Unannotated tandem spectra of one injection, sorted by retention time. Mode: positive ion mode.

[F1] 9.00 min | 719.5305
82.9453:46 90.9789:44 158.9638:99 174.9512:162 200.9550:136 226.9512:116 242.9372:55 310.8352:42 310.9258:187 378.8242:63 378.9156:50 446.9037:60 686.4536:109 686.9546:40 695.4376:41 717.4142:41 719.5286:999

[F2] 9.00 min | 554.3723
90.9766:47 158.9664:82 216.9242:80 226.9512:127 280.8974:42 551.6332:189 552.3572:568 552.8569:400 554.3719:999

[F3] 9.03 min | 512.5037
88.0744:39 184.8913:127 242.8447:37 256.2642:984 257.2690:180 274.2747:165 283.2641:932 284.2669:235 285.2742:39 311.2988:54 510.3472:340 510.8463:281 512.5069:999

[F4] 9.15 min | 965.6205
158.9648:237 200.9540:67 216.9257:66 226.9499:363 352.9122:116 420.8954:96 430.9206:47 488.8875:105 498.8979:62 556.8744:143 624.8766:71 878.5637:53 899.5696:87 900.0905:166 965.6202:999

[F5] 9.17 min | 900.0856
158.9649:61 200.9545:36 216.9247:38 218.9161:37 226.9508:165 310.9304:29 336.9298:23 352.9126:49 362.9286:28 420.8888:21 422.8808:27 488.8875:33 574.7671:18 750.4460:29 750.9521:27 751.4595:32 874.5552:18 900.0817:999

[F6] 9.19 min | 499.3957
90.9768:70 158.9646:170 182.8952:14 184.8899:72 226.9514:91 252.8744:21 499.3973:999

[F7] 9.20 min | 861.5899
158.9634:32 200.9515:18 216.9249:23 226.9504:56 252.8779:11 320.8615:14 336.9151:12 352.9038:15 456.8347:26 520.7484:12 833.5403:16 838.5323:12 861.5912:999

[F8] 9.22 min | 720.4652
90.9793:41 140.0694:27 158.9626:55 174.9523:72 200.9527:77 226.9513:60 227.2043:28 242.9390:53 252.8760:47 310.9267:119 320.8655:41 378.9197:114 388.8547:27 446.8134:34 446.9032:33 686.4587:27 718.7805:180 720.4631:999

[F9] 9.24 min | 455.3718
80.9474:33 90.9766:24 184.8874:192 252.8736:24 455.3710:999

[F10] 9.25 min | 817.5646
90.9753:24 158.9638:71 200.9489:48 216.9208:63 218.9227:25 226.9534:198 310.9329:33 336.9224:42 342.8827:35 352.9148:39 362.9297:23 378.9184:25 430.9121:30 817.5638:999

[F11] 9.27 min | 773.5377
90.9784:15 158.9636:26 200.9523:44 216.9227:7 226.9515:114 294.9365:7 310.9275:18 336.9260:12 362.8511:7 362.9260:23 368.8844:9 378.9180:10 430.9063:7 572.8588:7 748.1329:8 748.4588:9 771.5148:9 773.5385:999

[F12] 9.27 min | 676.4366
90.9815:14 158.9642:19 200.9527:276 216.9266:11 226.9524:30 227.2024:35 336.9286:78 404.9146:16 639.3925:9 656.4130:10 674.7534:53 676.4373:999

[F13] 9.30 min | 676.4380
158.9637:51 174.9523:34 200.9526:999 216.9219:58 218.9182:39 226.9510:157 227.2031:50 268.9385:49 336.9274:209 404.9185:100 656.4360:75 674.4648:30 674.7607:86 676.4361:987

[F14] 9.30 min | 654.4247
158.9659:7 174.9529:6 200.9494:7 216.9227:9 226.9490:13 227.2025:23 252.8772:6 320.8633:6 651.3920:5 652.4071:6 654.4238:999

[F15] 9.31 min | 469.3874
200.9503:199 469.3882:999

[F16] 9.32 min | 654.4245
90.9777:20 158.9623:23 174.9529:14 184.8917:12 200.9511:22 216.9207:16 226.9538:17 227.2003:41 228.2063:15 242.9392:11 252.8748:20 310.9315:15 312.8356:10 320.8660:13 612.3844:10 654.4250:999

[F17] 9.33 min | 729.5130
158.9632:60 184.8910:15 200.9509:25 216.9337:14 226.9499:59 252.8756:52 320.8629:71 321.8576:17 388.8568:27 456.8462:21 685.4395:20 698.4566:14 727.4898:43 727.9773:26 729.5144:999

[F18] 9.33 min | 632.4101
158.9648:19 200.9519:9 226.9523:31 227.2015:23 294.8662:6 362.8516:6 612.3906:9 612.7223:6 630.7239:5 632.4106:999

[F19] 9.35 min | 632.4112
90.9774:9 158.9654:22 174.9514:7 200.9512:11 226.8812:6 226.9523:58 227.1999:23 294.8670:12 362.8526:7 612.0487:11 612.3934:12 632.4107:999

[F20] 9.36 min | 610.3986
200.9526:66 226.9498:7 227.2018:20 228.2059:6 336.9253:6 610.3976:999

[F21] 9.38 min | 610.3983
64.9790:8 200.9528:78 227.2023:17 336.9286:13 610.3975:999

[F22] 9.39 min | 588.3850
227.2012:22 252.8766:5 588.3851:999

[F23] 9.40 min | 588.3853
227.2011:18 588.3850:999

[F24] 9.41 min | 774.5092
158.9648:91 174.9492:21 200.9512:117 226.9512:187 227.9579:24 268.9373:25 294.8686:18 310.9389:22 336.9297:45 362.8525:27 362.9243:38 368.8827:24 430.9150:33 625.3800:100 625.8893:111 771.5205:57 771.9979:32 774.5109:999

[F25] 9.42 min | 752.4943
90.9773:17 158.9633:37 200.9510:19 216.9227:58 226.9517:56 307.2648:21 310.9233:10 321.2425:10 352.9011:13 410.8568:12 603.3750:161 603.8732:107 604.3866:29 709.3775:13 711.3724:10 749.5255:10 749.9919:11 752.4956:999

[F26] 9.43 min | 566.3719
158.9642:7 226.9508:16 227.2016:10 566.3717:999

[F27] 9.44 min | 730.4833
90.9780:17 158.9647:35 200.9539:26 216.9213:17 218.9212:14 226.9511:61 252.8813:17 320.8615:47 388.8511:19 456.8374:23 566.3771:22 566.8772:19 581.3586:214 581.8626:104 582.3583:61 582.8575:19 728.4819:15 730.4842:999

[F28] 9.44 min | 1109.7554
90.9768:6 140.0684:8 158.9642:31 200.9527:25 216.9235:6 226.9523:62 227.1993:10 228.2039:6 294.9422:8 336.9226:10 362.9220:13 426.8441:6 430.9200:9 472.8958:7 498.9059:5 640.8584:6 1109.7545:999

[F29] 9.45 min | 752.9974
158.9654:56 200.9516:56 216.9235:128 218.9206:37 226.9528:136 342.8750:28 352.9004:24 410.8581:35 497.3445:43 559.3400:35 566.8780:24 603.3684:51 603.8690:33 686.4524:28 686.9608:61 709.3701:29 751.4870:82 752.9987:999

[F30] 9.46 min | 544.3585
200.9511:14 226.8805:5 227.2018:5 544.3577:999

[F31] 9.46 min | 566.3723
90.9785:65 158.9644:159 184.8887:21 200.9520:11 226.9509:280 227.2006:20 252.8803:12 282.2786:13 294.8636:17 311.2951:14 362.9248:10 563.3698:12 564.6101:14 566.3717:999

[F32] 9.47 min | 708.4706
64.9783:25 90.9772:36 140.0753:23 158.9633:39 200.9516:182 226.9511:41 232.9118:22 264.9315:35 336.9268:41 497.3440:20 544.3703:18 544.8651:19 559.3424:145 559.8496:48 560.3524:68 561.3569:20 708.4714:999

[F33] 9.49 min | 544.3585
90.9768:6 184.8893:16 200.9533:44 201.9567:8 206.8952:8 216.9189:13 226.8722:14 226.9532:10 227.2053:13 252.8768:13 294.8594:9 312.2953:6 320.8641:13 541.3270:7 544.3578:999

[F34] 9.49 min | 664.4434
140.0676:19 158.9647:59 184.8904:15 200.9527:84 226.9525:79 307.2674:16 311.2957:50 320.8676:19 321.8667:14 336.9249:15 362.9217:15 414.7726:14 515.3231:229 515.8206:79 516.3220:39 516.8226:15 662.4257:14 664.4435:999

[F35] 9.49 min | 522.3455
90.9759:7 158.9673:5 184.8885:27 227.2019:7 252.8775:16 320.8654:7 522.3444:999

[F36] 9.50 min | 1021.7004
1021.7009:999

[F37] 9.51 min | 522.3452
90.9814:14 184.8886:89 216.9218:24 252.8775:52 320.8629:11 522.3450:999

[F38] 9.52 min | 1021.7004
226.9495:12 227.2014:7 1021.7008:999

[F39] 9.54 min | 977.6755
977.6753:999

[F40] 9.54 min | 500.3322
90.9773:285 158.9643:881 159.9707:36 184.8893:258 226.9505:456 227.2000:39 227.9554:31 252.8781:257 294.9376:36 320.8611:52 500.3315:999

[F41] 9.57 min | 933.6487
933.6495:999

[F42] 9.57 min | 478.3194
158.9640:242 184.8877:447 206.8924:213 216.9226:393 226.9545:226 475.2943:205 478.3183:999

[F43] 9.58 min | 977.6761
158.9639:51 200.9528:53 216.9261:28 226.9515:208 336.9272:33 362.9277:60 378.9160:45 404.9103:28 430.9187:61 446.9111:22 504.8745:23 514.8926:23 572.8516:30 634.8822:21 640.8405:38 933.6443:33 945.1221:23 977.6758:999

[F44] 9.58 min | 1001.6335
158.9657:29 200.9517:39 218.9234:13 226.9531:93 388.8506:26 524.8343:11 592.8116:14 660.7987:16 933.6495:999 934.6539:504 935.6537:161 936.6564:41 997.7230:38 998.7169:22 999.6236:10 999.7053:12

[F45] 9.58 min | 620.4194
216.9229:62 226.9504:86 331.9510:110 349.9636:46 351.9606:68 353.9545:53 393.9722:190 395.9662:53 413.9756:120 415.9767:129 455.9898:155 457.9844:55 475.9940:218 477.9908:363 540.0049:999 541.0084:126 558.0202:261 620.4166:138

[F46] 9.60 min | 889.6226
889.6226:999

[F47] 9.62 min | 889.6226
889.6227:999

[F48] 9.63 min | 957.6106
158.9651:116 200.9532:130 226.9523:223 310.9304:33 352.8947:34 378.9178:72 412.8520:34 420.8837:51 446.9046:38 582.8713:34 889.6236:999 890.6301:488 891.6324:187 953.6909:244 954.6293:40 954.6938:335 955.6995:138 957.6213:162

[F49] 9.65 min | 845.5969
845.5969:999

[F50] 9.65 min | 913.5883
158.9639:26 200.9528:33 216.9223:15 226.9526:56 310.9294:11 336.9276:18 436.8760:10 845.4668:12 845.5977:999 846.6002:501 847.6033:134 848.6058:32 909.6631:47 910.6684:51 911.6759:22 913.5964:18

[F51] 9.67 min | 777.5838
158.9644:117 174.9499:67 200.9524:459 226.9515:330 227.2011:190 232.9107:64 300.9007:49 310.9298:66 336.9256:238 368.8851:52 404.9166:54 436.8737:54 479.3377:148 480.3335:52 497.3486:63 743.5021:49 743.9857:46 777.5865:999

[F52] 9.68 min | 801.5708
801.5707:999

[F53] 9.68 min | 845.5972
158.9631:5 200.9523:13 226.9513:13 336.9279:7 368.8882:5 845.5969:999

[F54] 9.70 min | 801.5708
801.5707:999

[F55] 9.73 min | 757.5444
757.5444:999

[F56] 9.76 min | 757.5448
226.9508:11 757.5447:999

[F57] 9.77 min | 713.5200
713.5188:999

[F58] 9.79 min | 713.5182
713.5182:999

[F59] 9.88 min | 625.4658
90.9774:6 158.9642:9 216.9226:12 226.9515:17 351.9613:5 393.9718:11 413.9773:9 425.2863:6 455.9873:8 475.9897:10 477.9907:15 540.0083:39 541.0013:7 558.0173:17 622.0284:320 623.0327:82 625.4656:999

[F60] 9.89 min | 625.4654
158.9629:8 216.9222:6 226.9515:12 393.9688:8 413.9766:5 425.2930:7 455.9866:6 475.9970:7 477.9911:16 540.0066:37 541.0129:7 558.0164:12 622.0294:236 623.0336:47 625.4656:999

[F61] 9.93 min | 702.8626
90.9778:98 158.9639:340 200.9525:100 216.9241:38 226.9522:999 227.9521:43 294.8641:35 294.9409:42 336.9300:21 362.8481:34 362.9236:198 430.9197:35 698.9801:59 699.4882:113 699.9892:91 700.4926:31

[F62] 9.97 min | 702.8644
90.9769:78 158.9631:181 200.9548:116 226.8772:18 226.9515:999 227.9523:43 228.9603:27 252.8772:21 294.9380:31 326.8951:18 352.9013:19 362.9289:114 430.8401:20 430.9142:65 699.4891:69 699.9911:76 700.9842:28

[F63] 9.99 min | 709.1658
90.9778:48 158.9652:116 174.9524:45 200.9532:487 201.9579:41 216.9235:64 226.9509:289 232.9133:35 242.8465:36 310.9247:63 336.9269:155 368.7915:47 378.9117:40 436.8745:42 705.4561:32 707.1708:163 707.4588:178 709.1658:999

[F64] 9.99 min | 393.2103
90.9775:109 149.0246:41 158.9634:70 393.2095:999

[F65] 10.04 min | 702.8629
90.9780:80 158.9641:265 200.9521:91 226.9519:999 227.9558:32 294.8633:26 294.9389:66 362.8526:43 362.9228:138 368.8861:27 430.9158:47 699.4508:18 699.4872:20 699.9734:58 700.4760:132 700.9771:107

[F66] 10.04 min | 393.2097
90.9785:69 158.9603:85 226.9478:46 391.2095:57 393.2091:999

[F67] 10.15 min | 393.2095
90.9742:48 158.9622:43 226.9558:42 391.1936:55 393.2118:999

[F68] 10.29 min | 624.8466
90.9768:21 158.9650:46 200.9514:11 216.9230:40 218.9213:15 226.9526:115 351.9658:11 352.9001:11 393.9750:24 455.9867:21 475.9944:23 477.9886:38 540.0076:117 558.0168:48 622.0296:999 623.0317:150

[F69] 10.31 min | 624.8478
90.9780:17 158.9641:56 200.9529:16 216.9230:67 218.9207:23 226.9519:109 331.9532:11 393.9701:26 413.9763:27 415.9719:15 455.9892:34 475.9945:38 477.9887:44 540.0061:124 541.0058:16 558.0168:43 622.0291:999 623.0311:186

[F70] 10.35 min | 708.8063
158.9651:148 174.9514:78 200.9523:999 216.9256:144 218.9187:43 226.9518:367 232.9119:76 310.9250:93 336.9279:346 368.8868:66 378.9145:51 472.9013:44 705.4697:50 706.1309:62 707.1709:221

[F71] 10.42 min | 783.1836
90.9775:61 158.9639:267 174.9517:120 200.9536:286 216.9225:360 226.9526:741 242.9382:114 243.9426:65 310.9335:251 352.9006:124 362.9349:58 378.9118:165 388.8438:77 446.9113:120 514.8927:94 647.4022:84 781.1866:263 783.1835:999

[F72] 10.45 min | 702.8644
90.9768:98 158.9640:318 200.9526:89 216.9217:37 226.9517:999 227.9543:28 294.9418:72 336.9303:20 362.9276:125 430.9208:41 431.9140:22 559.3472:84 559.8497:38 560.3409:46 699.4619:283 699.9667:303 700.4683:191 700.9728:63

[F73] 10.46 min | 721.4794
80.9492:114 90.9775:176 158.9641:318 174.9550:132 200.9531:475 216.9205:363 218.9225:124 226.9511:838 242.9373:103 310.9274:236 320.8625:79 336.9289:92 362.9286:76 378.9157:153 420.8882:88 581.3664:194 581.8586:109 721.4790:999

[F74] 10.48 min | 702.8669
90.9766:73 158.9637:179 159.9716:10 200.9525:49 216.9214:22 226.9519:999 227.9533:20 294.9379:57 326.8972:12 362.9268:114 430.9160:19 559.3413:15 699.4608:70 699.9728:60 700.4850:36

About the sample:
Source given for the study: Marine Sediment
MS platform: impact
Method: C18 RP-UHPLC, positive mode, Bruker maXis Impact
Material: marine reef sediment
Extract: 50% methanol
Title: SEED Sediment Samples Dec 2018
